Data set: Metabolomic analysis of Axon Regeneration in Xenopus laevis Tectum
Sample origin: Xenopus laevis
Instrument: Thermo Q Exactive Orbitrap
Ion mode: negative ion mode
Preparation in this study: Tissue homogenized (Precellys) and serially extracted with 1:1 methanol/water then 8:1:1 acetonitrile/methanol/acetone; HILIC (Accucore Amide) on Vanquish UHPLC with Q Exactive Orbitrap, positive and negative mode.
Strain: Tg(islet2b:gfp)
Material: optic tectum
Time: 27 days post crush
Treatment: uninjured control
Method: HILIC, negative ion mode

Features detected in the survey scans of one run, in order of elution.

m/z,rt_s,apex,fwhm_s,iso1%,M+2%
200.1190,348,7.4e4,5,-,-
91.0041,348,6.0e4,6,-,-
99.9246,348,5.5e4,3,-,-
174.9554,348,3.1e4,3,-,-
129.9748,348,2.1e4,5,-,-
233.0859,348,1.0e4,6,-,-
107.9927,349,1.5e4,6,-,-
132.8666,353,1.1e5,5,-,-
170.8702,356,1.9e5,4,-,-
190.9280,356,1.6e5,5,4,5
172.8672,356,1.1e5,4,-,-
158.8459,356,4.9e4,3,-,-
258.9161,356,3.9e4,4,-,-
146.9377,356,3.2e4,5,-,-
128.9586,356,3.0e4,5,-,-
235.9260,356,2.4e4,8,-,-
204.9437,356,2.1e4,6,-,-
126.8800,356,1.9e4,4,-,-
248.8872,356,1.9e4,5,-,-
174.8643,356,1.9e4,3,-,-
326.9037,356,1.3e4,5,-,-
168.8748,356,1.3e4,4,-,-
184.8860,356,1.3e4,5,-,-
128.8771,356,1.3e4,4,-,-
231.9316,356,1.1e4,6,14,-
188.9326,356,1.1e4,4,-,-
165.0005,356,7.9e3,6,-,-
80.9736,357,2.5e5,13,-,-
82.9529,357,2.1e5,7,-,-
256.0497,357,1.2e5,7,11,36
180.9725,357,1.2e5,6,-,-
82.9707,357,9.0e4,15,-,-
186.1031,357,7.8e4,5,14,-
185.0757,357,7.2e4,7,-,-
138.8592,357,7.1e4,6,-,-
84.9500,357,6.7e4,4,-,-
135.9700,357,6.3e4,6,-,-
235.0836,357,6.1e4,7,-,-
158.9903,357,6.0e4,14,-,-
148.0065,357,5.7e4,7,3,-
173.0844,357,4.1e4,7,-,-
250.1118,357,3.3e4,24,13,-
182.0220,357,3.3e4,5,-,-
206.0125,357,2.8e4,7,6,-
222.0802,357,2.7e4,7,-,-
125.8992,357,2.3e4,7,-,-
125.8981,357,1.8e4,6,-,-
248.0720,357,1.7e4,6,-,-
150.9407,357,1.7e4,8,-,-
135.0749,357,1.4e4,5,-,-
159.8686,357,1.3e4,7,-,-
209.0614,357,1.3e4,6,-,-
224.0772,357,1.3e4,7,-,-
222.0465,357,1.2e4,6,-,-
107.9927,357,1.2e4,7,-,-
238.0931,357,1.1e4,8,-,-
223.7983,357,9.6e3,6,-,-
246.0929,357,9.5e3,6,-,-
221.8003,357,9.4e3,6,-,-
100.0028,357,7.6e3,7,-,-
286.0812,358,1.5e5,28,12,-
269.0380,358,3.3e4,7,-,-
244.0958,358,2.5e4,6,-,-
68.9944,358,1.3e4,7,-,-
249.9419,358,1.3e4,7,-,-
192.0509,358,1.1e4,6,-,-
271.0351,358,1.1e4,6,-,-
254.1247,358,1.1e4,6,-,-
328.1282,358,8.7e3,25,-,-
123.9010,359,3.9e4,4,-,-
105.0182,359,3.8e4,3,-,-
172.0831,359,1.9e4,4,5,-
172.0915,359,1.6e4,6,-,-
144.9765,359,7.8e3,7,-,-
68.9944,361,1.0e4,22,-,-
160.8412,364,4.4e4,4,-,-
80.9736,365,2.3e5,7,-,-
162.8383,365,8.5e4,3,-,-
190.9279,365,5.3e4,4,-,-
105.0182,365,4.1e4,3,-,-
91.0025,365,3.4e4,5,-,-
170.8702,365,3.2e4,4,-,-
164.8354,365,2.5e4,4,-,-
173.0844,365,2.0e4,16,-,-
269.0380,365,1.7e4,7,-,-
172.8672,365,1.7e4,4,-,-
104.9527,365,1.6e4,4,-,-
182.0220,365,1.6e4,9,-,-
91.0042,365,1.4e4,5,-,-
383.1575,365,1.3e4,19,23,-
125.8992,365,1.2e4,7,-,-
248.8872,365,9.7e3,4,-,-
194.9882,365,8.7e3,17,-,-
105.9593,365,7.8e3,4,-,-
307.9610,365,7.6e3,19,-,-
178.9767,366,1.1e4,14,-,-
155.8733,370,1.0e5,12,-,-
381.1604,370,4.2e4,19,-,-
157.8716,370,3.9e4,20,-,-
170.9435,370,3.0e4,4,-,-
238.9316,370,2.7e4,4,-,-
157.8703,370,2.3e4,21,-,-
116.9274,370,1.5e4,5,-,-
208.9342,370,1.3e4,6,-,-
159.8686,370,1.2e4,12,-,-
228.9027,370,1.2e4,4,-,-
306.9195,370,1.1e4,4,-,-
167.9310,370,8.9e3,18,-,-
240.9287,370,8.3e3,5,-,-
135.9700,373,2.2e4,9,-,-
180.8990,373,1.2e4,9,-,-
269.0380,373,8.2e3,9,-,-
82.9529,375,8.5e4,5,-,-
84.9499,375,2.7e4,9,-,-
136.8620,377,2.2e5,8,-,-
190.9279,377,3.3e4,6,-,-
305.9635,377,7.7e3,20,-,-
159.8686,378,1.2e4,9,-,-
224.8033,378,8.6e3,29,-,-
221.8003,378,7.9e3,13,-,-
134.8650,380,2.1e5,13,-,-
160.8413,380,2.1e5,7,2,95
180.9724,380,1.1e5,4,-,-
155.8733,380,9.0e4,9,-,-
82.9529,380,8.3e4,5,-,-
190.9279,380,6.2e4,3,2,-
164.8354,380,6.1e4,7,3,9
170.8701,380,4.3e4,7,-,-
180.8990,380,3.2e4,6,-,-
172.8672,380,3.2e4,6,-,-
258.9161,380,2.3e4,7,-,-
316.9481,380,2.1e4,4,-,-
128.9586,380,2.0e4,4,-,-
105.0182,380,1.5e4,6,-,-
248.8871,380,1.4e4,7,-,-
326.9037,380,1.3e4,5,-,-
158.8459,380,1.3e4,5,-,-
172.9406,380,1.2e4,7,-,-
146.9377,380,1.1e4,8,-,-
244.9854,380,1.1e4,6,-,-
306.9194,380,1.1e4,7,-,-
228.9027,380,9.9e3,6,-,-
182.8961,380,9.8e3,9,-,-
204.9437,380,9.6e3,8,-,-
127.0002,380,9.0e3,4,-,-
126.8800,380,9.0e3,5,-,-
116.9274,380,7.7e3,10,-,-
180.9724,383,5.2e4,4,-,-
80.9736,385,6.5e4,5,-,-
160.8412,385,3.2e4,4,-,-
134.8650,387,1.1e5,9,-,-
173.0907,387,2.8e4,6,-,-
157.8717,390,8.2e3,3,-,-
180.8990,393,7.9e3,4,-,-
102.9557,394,3.2e4,4,-,-
170.8701,394,2.1e4,8,-,-
258.9161,394,1.1e4,8,-,-
172.8672,394,1.1e4,9,-,-
162.8383,395,8.0e4,8,-,-
160.8413,395,7.8e4,4,-,-
164.8354,395,2.4e4,7,-,-
180.9724,398,7.2e4,9,-,-
80.9736,398,3.9e4,5,-,-
170.9435,398,2.1e4,8,-,-
238.9316,398,1.7e4,9,-,-
104.9527,398,1.1e4,8,-,-
105.0182,398,8.2e3,4,-,-
248.9606,400,3.6e4,9,-,-
190.9279,400,2.8e4,7,-,-
316.9481,400,1.5e4,9,-,-
128.9586,400,1.1e4,4,-,-
174.9555,400,7.6e3,10,-,-
132.8669,402,1.2e4,7,-,-
162.8383,405,2.7e4,4,-,-
160.8412,405,2.6e4,4,-,-
190.9279,405,9.7e3,4,-,-
164.8354,405,8.4e3,4,-,-
80.9736,410,3.6e4,4,-,-
160.8412,410,1.6e4,4,-,-
92.0058,410,8.0e3,6,-,-
162.8383,413,5.6e4,3,-,-
180.9724,413,5.0e4,5,-,-
248.9605,413,2.6e4,4,-,-
190.9279,413,1.9e4,4,-,-
170.8701,413,1.6e4,4,-,-
170.9435,413,1.4e4,7,-,-
316.9481,413,1.1e4,4,-,-
238.9316,413,1.0e4,4,-,-
128.9585,413,9.8e3,7,-,-
172.8672,413,9.3e3,4,-,-
180.8990,413,9.2e3,5,-,-
134.8639,413,9.0e3,4,-,-
258.9160,413,8.7e3,7,-,-
164.8353,414,1.9e4,6,-,-
112.9845,417,2.6e5,4,-,-
180.9724,417,5.3e4,4,-,-
172.0873,417,4.7e4,4,-,-
160.8412,417,4.5e4,4,-,-
162.8383,417,4.4e4,4,-,-
102.9556,417,3.6e4,4,-,-
208.0643,417,2.1e4,4,-,-
92.0058,417,2.0e4,4,-,-
190.9279,417,1.6e4,4,-,-
105.0181,417,1.4e4,4,-,-
82.9529,417,1.2e4,5,-,-
170.8701,417,1.1e4,4,-,-
104.9527,417,1.1e4,6,-,-
93.0067,417,9.3e3,8,-,-
92.9268,417,8.8e3,7,-,-
82.9706,422,1.0e4,4,-,-
92.0058,424,2.0e4,4,-,-
105.0182,424,1.2e4,4,-,-
92.9268,424,8.0e3,4,-,-
164.8353,425,2.4e4,5,-,-
316.9481,426,1.0e4,7,-,-
112.9845,427,2.0e5,5,2,1
160.8413,427,9.5e4,4,4,-
180.9724,427,4.3e4,7,4,-
172.0873,427,4.2e4,5,10,-
132.8668,427,2.3e4,6,-,-
248.9605,427,2.0e4,7,-,-
208.0643,427,1.6e4,7,17,39
170.8701,427,1.4e4,7,-,-
170.9435,427,1.3e4,6,-,-
134.8641,427,1.1e4,5,-,-
128.9585,427,1.0e4,3,-,-
238.9316,427,9.8e3,6,-,-
180.8990,427,8.6e3,7,-,-
221.0527,427,8.5e3,7,-,-
137.0082,428,8.2e3,5,-,-
162.8383,431,1.1e5,4,-,-
112.9845,432,1.6e5,6,-,-
160.8413,435,1.7e5,4,-,-
162.8383,435,1.7e5,3,-,-
91.0024,435,7.8e4,5,-,-
172.0873,435,5.5e4,4,-,-
164.8354,435,5.0e4,5,-,-
180.9724,435,4.9e4,4,-,-
190.9279,435,3.1e4,4,-,-
132.8668,435,2.8e4,4,-,-
248.9605,435,2.7e4,4,-,-
172.8672,435,1.6e4,6,-,-
258.9160,435,1.3e4,8,-,-
128.9585,435,1.1e4,4,-,-
158.8459,435,1.1e4,13,-,-
174.9554,435,1.0e4,4,-,-
80.9736,438,2.0e4,4,-,-
160.8412,445,1.2e5,6,-,-
162.8383,445,1.2e5,5,1,31
180.8990,445,1.2e4,5,-,-
91.0024,446,7.2e4,4,-,-
160.8414,446,7.0e4,5,-,-
172.0873,446,3.6e4,5,9,-
170.8701,446,1.8e4,5,-,-
248.9606,446,1.7e4,6,-,-
172.8672,446,1.2e4,5,-,-
258.9161,446,9.4e3,6,-,-
170.9435,446,8.5e3,6,-,-
80.9736,447,5.4e4,4,-,-
102.9556,447,2.3e4,4,-,-
82.9707,447,1.7e4,4,-,-
92.0058,447,1.2e4,4,-,-
82.9529,447,1.1e4,4,-,-
134.8638,447,8.4e3,4,-,-
160.8412,452,8.5e4,3,-,-
162.8383,453,7.9e4,4,-,-
160.8413,453,7.2e4,5,-,-
80.9736,453,6.6e4,4,-,-
180.9724,453,3.7e4,6,-,-
102.9557,453,2.8e4,4,-,-
164.8354,453,2.7e4,4,-,-
82.9707,453,2.5e4,4,-,-
190.9279,453,1.9e4,4,-,-
92.0058,453,1.6e4,13,-,-
134.8639,453,9.3e3,4,-,-
93.0067,453,7.9e3,7,-,-
92.9268,456,7.8e3,20,-,-
112.9845,460,1.2e5,5,-,-
80.9736,460,4.5e4,4,-,-
190.9279,460,1.4e4,4,-,-
160.8413,461,5.1e4,5,-,-
82.9707,461,1.5e4,5,-,-
160.8413,465,9.3e4,6,6,-
162.8383,467,2.1e5,3,-,-
164.8354,467,6.3e4,2,-,-
172.0873,467,6.3e4,3,10,-
180.9724,467,4.8e4,3,4,-
132.8668,467,3.6e4,5,-,-
208.0643,467,3.0e4,3,9,34
190.9279,467,2.8e4,5,-,-
170.8701,467,2.7e4,7,-,-
134.8639,467,2.4e4,4,-,-
248.9605,467,2.0e4,3,-,-
102.9556,467,1.8e4,2,-,-
170.9435,467,1.7e4,4,-,-
172.8672,467,1.6e4,7,-,-
180.8990,467,1.5e4,7,-,-
134.8651,467,1.5e4,7,-,-
158.8459,467,1.3e4,8,-,-
258.9161,467,1.2e4,7,-,-
136.8621,467,1.0e4,7,-,-
174.9554,467,1.0e4,3,-,-
238.9316,467,9.2e3,7,-,-
128.9585,467,8.9e3,4,-,-
316.9481,467,7.8e3,3,-,-
221.0527,467,7.6e3,8,-,-
160.8412,470,1.1e5,4,-,-
80.9736,470,3.6e4,4,-,-
91.0025,472,1.9e5,4,-,-
160.8413,474,1.3e5,7,-,-
112.9845,475,1.2e5,6,-,-
80.9736,475,3.5e4,6,-,-
102.9557,475,1.3e4,5,-,-
160.8413,478,1.5e5,3,-,-
162.8383,478,1.5e5,8,-,-
164.8354,478,4.9e4,4,-,-
172.0873,478,3.7e4,4,-,-
180.9724,478,2.7e4,7,-,-
132.8669,478,2.4e4,4,-,-
134.8639,478,1.5e4,4,-,-
134.8651,478,9.3e3,5,-,-
91.0025,482,1.6e5,4,-,-
160.8413,483,2.1e5,3,-,-
174.9555,483,7.9e3,6,-,-
162.8384,486,2.1e5,3,2,-
112.9845,486,1.6e5,4,-,-
80.9736,486,3.8e4,4,-,-
170.8702,486,2.2e4,5,-,-
102.9557,486,1.5e4,4,-,-
158.8459,486,1.3e4,5,-,-
92.0058,486,9.5e3,5,-,-
82.9529,486,8.9e3,6,-,-
258.9161,486,8.9e3,5,-,-
102.9557,492,1.8e4,4,-,-
92.0058,492,1.1e4,8,-,-
160.8413,495,2.0e5,4,-,-
162.8384,495,1.9e5,3,-,-
112.9845,495,1.8e5,4,2,1
164.8354,495,5.6e4,9,-,-
172.0874,495,4.5e4,5,-,-
80.9736,495,3.0e4,3,-,-
132.8669,495,2.7e4,3,-,-
208.0644,495,2.3e4,5,10,-
170.8702,495,2.2e4,12,-,-
172.8672,495,1.4e4,12,-,-
170.9436,495,1.0e4,8,-,-
136.8622,495,7.6e3,5,-,-
180.9725,496,3.4e4,5,-,-
248.9606,496,1.5e4,4,-,-
80.9736,501,3.6e4,4,-,-
102.9556,501,1.3e4,5,-,-
112.9845,502,1.1e5,4,-,-
180.9724,502,2.1e4,4,-,-
164.8354,502,2.0e4,3,-,-
172.0873,502,1.9e4,5,-,-
248.9606,502,1.3e4,4,-,-
208.0643,502,9.2e3,5,-,-
80.9736,507,5.8e4,4,-,-
180.9724,507,2.0e4,4,-,-
92.0058,511,1.4e4,9,-,-
105.0182,513,1.6e4,6,-,-
160.8413,515,1.4e5,4,-,-
162.8383,515,1.3e5,4,-,-
164.8354,515,4.4e4,4,-,-
132.8668,515,2.1e4,6,-,-
160.8413,519,2.6e5,6,2,91
164.8354,519,7.9e4,4,-,-
172.0873,519,4.3e4,8,10,-
190.9279,519,3.1e4,7,-,-
170.8701,519,2.7e4,5,-,-
208.0643,519,1.8e4,13,-,-
172.8672,519,1.7e4,7,-,-
158.8459,519,1.6e4,8,-,-
180.8991,519,1.2e4,5,-,-
170.9435,519,9.9e3,10,-,-
258.9161,519,9.6e3,6,-,-
80.9736,521,4.3e4,4,-,-
105.0182,521,1.4e4,5,-,-
160.8413,526,1.9e5,3,-,-
162.8383,526,1.9e5,3,-,-
112.9845,526,1.4e5,3,3,-
164.8354,526,5.6e4,7,-,-
172.0873,526,3.5e4,4,-,-
170.8701,526,2.0e4,4,-,-
208.0643,526,1.8e4,3,-,-
158.9777,526,1.5e4,7,-,-
248.9605,526,1.2e4,4,-,-
105.0182,527,1.3e4,4,-,-
80.9736,532,4.2e4,4,-,-
92.0058,532,1.1e4,12,-,-
160.8413,536,1.9e5,4,-,-
162.8384,536,1.8e5,3,-,-
112.9845,536,1.5e5,3,3,-
164.8354,536,5.8e4,4,-,-
172.0873,536,3.5e4,4,-,-
180.9725,536,3.0e4,4,-,-
190.9280,536,2.4e4,8,-,-
170.8702,536,2.1e4,7,-,-
132.8669,536,2.0e4,4,-,-
208.0644,536,1.7e4,4,-,-
